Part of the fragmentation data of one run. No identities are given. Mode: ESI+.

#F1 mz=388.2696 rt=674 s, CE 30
88.1119	100
138.7145	46
87.5037	43
83.8756	42
87.7208	41
172.6402	41
58.2736	38

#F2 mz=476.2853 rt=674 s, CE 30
100.2556	100
319.0410	86
62.2713	80
104.9091	74
61.5886	74

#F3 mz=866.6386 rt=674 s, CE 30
184.0730	100
826.6581	20
591.4877	20
336.3863	19

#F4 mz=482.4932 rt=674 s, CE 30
482.4966	100
89.0599	61
133.0858	60
249.2229	19

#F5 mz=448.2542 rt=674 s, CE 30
88.1117	100
62.9162	57
103.7411	52
66.8256	52
158.4891	51
60.6773	49
208.3967	48
74.4044	48
113.9065	47
110.2416	46

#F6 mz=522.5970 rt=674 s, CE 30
522.5959	100
505.8519	9
105.9965	8
174.0251	8

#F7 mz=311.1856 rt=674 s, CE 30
265.8723	100
152.9131	98
89.1092	98
69.9711	91
221.2646	89
284.9715	87
267.7905	86
80.0871	85
94.8931	85
169.8257	85

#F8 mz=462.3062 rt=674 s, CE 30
220.2054	100
125.4151	97
71.8572	95
54.5752	90
55.4956	89
224.2764	86
85.8286	86
302.7516	85

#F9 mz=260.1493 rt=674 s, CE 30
123.3533	100
96.2096	80
116.1475	75

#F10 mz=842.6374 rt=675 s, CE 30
184.0732	100
659.5001	33
146.9817	16
783.4916	8
784.5847	7
660.5104	4
637.5173	3

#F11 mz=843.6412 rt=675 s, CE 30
184.0732	100
660.5005	26
185.0767	12
146.9822	9
784.4971	9
659.5013	6
785.5894	6
638.5207	5
244.9765	3
414.4772	3

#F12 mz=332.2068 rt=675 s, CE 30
169.0873	100
83.7840	95
50.3450	95
309.9862	88
181.3741	87
61.5490	85
89.6359	83
89.6628	79

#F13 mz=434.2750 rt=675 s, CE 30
154.4176	100
324.3833	92
220.0354	89
64.1736	88
137.0047	83
77.3272	82
134.5784	81
146.7188	76

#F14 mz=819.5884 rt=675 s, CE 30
184.0731	100
636.5046	12
146.9817	11
86.0963	7
760.4976	4
614.5217	3
603.5325	2
635.5024	2

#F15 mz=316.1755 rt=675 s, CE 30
306.2564	100
57.7766	86
199.5153	74

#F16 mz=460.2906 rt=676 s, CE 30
91.8317	100
352.3222	94
102.4234	91
55.7286	88
81.0848	77

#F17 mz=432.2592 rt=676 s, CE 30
87.5107	100
419.7299	94
135.1051	91
109.8050	90
136.8945	85
59.2621	84

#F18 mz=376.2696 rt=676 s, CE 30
97.0650	100
64.9704	85
129.8347	83
90.0707	79

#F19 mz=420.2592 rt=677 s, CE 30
337.3388	100
240.9319	100
90.1272	89
132.9386	84
52.0806	80

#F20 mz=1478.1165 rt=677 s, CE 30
184.0731	100
758.5748	7
720.5554	4
345.0976	3

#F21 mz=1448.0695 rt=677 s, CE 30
184.0732	100
758.5624	8
527.4157	6
186.2226	6

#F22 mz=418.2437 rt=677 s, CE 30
153.5265	100
399.4097	90
309.2745	86
322.5694	81
326.6820	81
71.8750	80
77.1408	80

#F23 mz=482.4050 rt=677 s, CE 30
89.0596	100
133.0859	85
283.1776	64
79.0026	52
323.7388	43
212.8241	41
239.0044	40
120.1095	38
70.9235	38
104.8537	38

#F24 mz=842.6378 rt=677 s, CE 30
184.0733	100
185.0772	19
661.5096	13
146.9817	11
419.7262	7
353.2582	7
186.0789	7
170.9158	6

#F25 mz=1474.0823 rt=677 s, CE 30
184.0732	100
784.5806	8
185.0770	3

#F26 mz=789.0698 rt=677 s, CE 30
184.0732	100
186.0779	41
185.0766	36
187.0814	12
86.0963	6
154.0784	4
110.9028	4

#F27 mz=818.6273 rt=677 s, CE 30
635.5008	100
146.9816	88
759.4943	39
184.0734	32
613.5203	28
86.0963	23
636.5034	12
635.6292	6
603.5377	6
614.5195	4

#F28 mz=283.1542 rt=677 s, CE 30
78.8883	100
63.9781	86
100.8633	79
53.0598	74

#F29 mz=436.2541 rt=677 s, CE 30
149.0231	100
210.8262	78
74.0444	71
53.9668	69
199.9104	64
96.0116	59

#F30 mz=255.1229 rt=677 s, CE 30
232.7322	100
166.7834	85
55.5235	85
203.1139	85
102.6174	85
66.8595	84
69.5742	80
55.2118	79
59.5880	76
93.4626	71

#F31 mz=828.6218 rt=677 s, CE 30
184.0733	100
132.9643	25
242.9534	22
107.0078	21

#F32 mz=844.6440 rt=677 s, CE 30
184.0746	100
292.3161	34
122.7249	30
678.7402	29
198.5645	28

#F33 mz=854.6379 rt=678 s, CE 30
184.0730	100
796.5837	6
132.0038	4
183.9560	4
358.0160	4
114.0269	4

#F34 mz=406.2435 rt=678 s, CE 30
100.0899	100
55.3100	87
68.8136	79

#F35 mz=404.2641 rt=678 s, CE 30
185.5202	100
204.0421	89

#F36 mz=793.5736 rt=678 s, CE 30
184.0735	100
577.5150	40
610.4872	29
434.3919	27
118.8952	26
146.9821	26
343.8325	24

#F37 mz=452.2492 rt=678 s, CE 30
133.0857	100
360.7281	66
291.2155	64
351.1714	62

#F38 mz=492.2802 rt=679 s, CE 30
73.5473	100
52.6489	81
67.2057	77
58.0390	77
117.0673	76
66.8053	73
95.3054	71
167.3182	71
98.8029	68

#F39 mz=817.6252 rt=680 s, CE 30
184.0734	100
146.9822	48
635.5030	47
759.4973	21
86.0963	15
438.3066	13
794.8716	11
155.9852	10
192.8136	10

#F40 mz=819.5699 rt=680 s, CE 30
184.0731	100
636.5040	6
146.9813	6
86.0963	5

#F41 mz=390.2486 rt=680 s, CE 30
149.0231	100
51.2848	19
56.8633	19
59.9720	18

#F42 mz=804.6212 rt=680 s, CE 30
184.0734	100
502.3283	9
162.0069	6
417.2236	6
129.0626	5
260.2096	5
269.1313	5

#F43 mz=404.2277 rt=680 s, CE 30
277.2220	100
65.7805	82
183.9861	82
86.6989	81
401.4424	77

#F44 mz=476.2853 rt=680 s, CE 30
165.6552	100
54.5288	92
95.1354	89
376.4916	86
67.6706	82

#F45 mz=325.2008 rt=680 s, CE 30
66.5713	100
89.3051	87
277.5433	86
105.4525	86
111.4065	84

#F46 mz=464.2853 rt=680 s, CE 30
91.9316	100
52.4496	96
155.7388	93
210.0866	91
212.1446	85

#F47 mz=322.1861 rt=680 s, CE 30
248.6646	100
68.1166	96
53.6993	91

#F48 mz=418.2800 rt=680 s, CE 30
87.0852	100
299.1809	95
229.4982	85

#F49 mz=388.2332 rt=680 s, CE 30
133.5130	100
61.9291	99
52.8501	97
95.5627	92
69.8881	85
94.4993	82
139.3618	77

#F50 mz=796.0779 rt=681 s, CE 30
184.0734	100
86.0962	3

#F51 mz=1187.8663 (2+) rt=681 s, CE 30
184.0732	100
806.5688	27
623.5015	17
807.5602	11
784.5840	11
502.3281	10
747.5010	10
504.3508	9
624.5075	9
185.0766	6

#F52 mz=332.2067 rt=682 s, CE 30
88.1124	100
312.0958	82
276.5285	74
101.8792	66

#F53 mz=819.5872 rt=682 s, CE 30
184.0732	100
146.9818	8
86.0962	7
636.5035	6
760.4971	4
614.5269	3

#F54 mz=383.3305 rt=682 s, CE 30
383.3326	100
99.4419	22
77.7284	21
72.1282	20
142.8942	19
52.2983	18
58.8572	18
58.0871	17
92.7314	17
91.5288	17

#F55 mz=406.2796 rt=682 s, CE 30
62.9333	100
149.8202	92
269.1409	86
382.8524	84

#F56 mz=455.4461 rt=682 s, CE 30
72.0455	100
82.0728	99
53.2836	94

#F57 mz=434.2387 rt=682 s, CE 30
87.4269	100
318.1623	92
95.1843	92
104.9359	91
81.4603	82

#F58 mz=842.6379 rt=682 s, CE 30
184.0732	100
784.5842	6

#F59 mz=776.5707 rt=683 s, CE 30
184.0731	100
146.9820	23
504.3438	11
603.5341	11
623.4949	7

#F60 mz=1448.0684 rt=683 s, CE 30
184.0737	100
680.7703	25
701.6847	24
1245.2595	24
427.3496	24
1117.8901	24
256.7577	23
260.2408	23
196.8548	23
305.8403	21

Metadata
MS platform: Thermo Orbitrap ID-X Tribrid
Study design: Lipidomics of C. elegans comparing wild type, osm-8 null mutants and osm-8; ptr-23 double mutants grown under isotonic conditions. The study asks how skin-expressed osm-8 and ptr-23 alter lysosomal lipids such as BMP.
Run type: pooled QC
Method: positive mode lipidomics, C18
This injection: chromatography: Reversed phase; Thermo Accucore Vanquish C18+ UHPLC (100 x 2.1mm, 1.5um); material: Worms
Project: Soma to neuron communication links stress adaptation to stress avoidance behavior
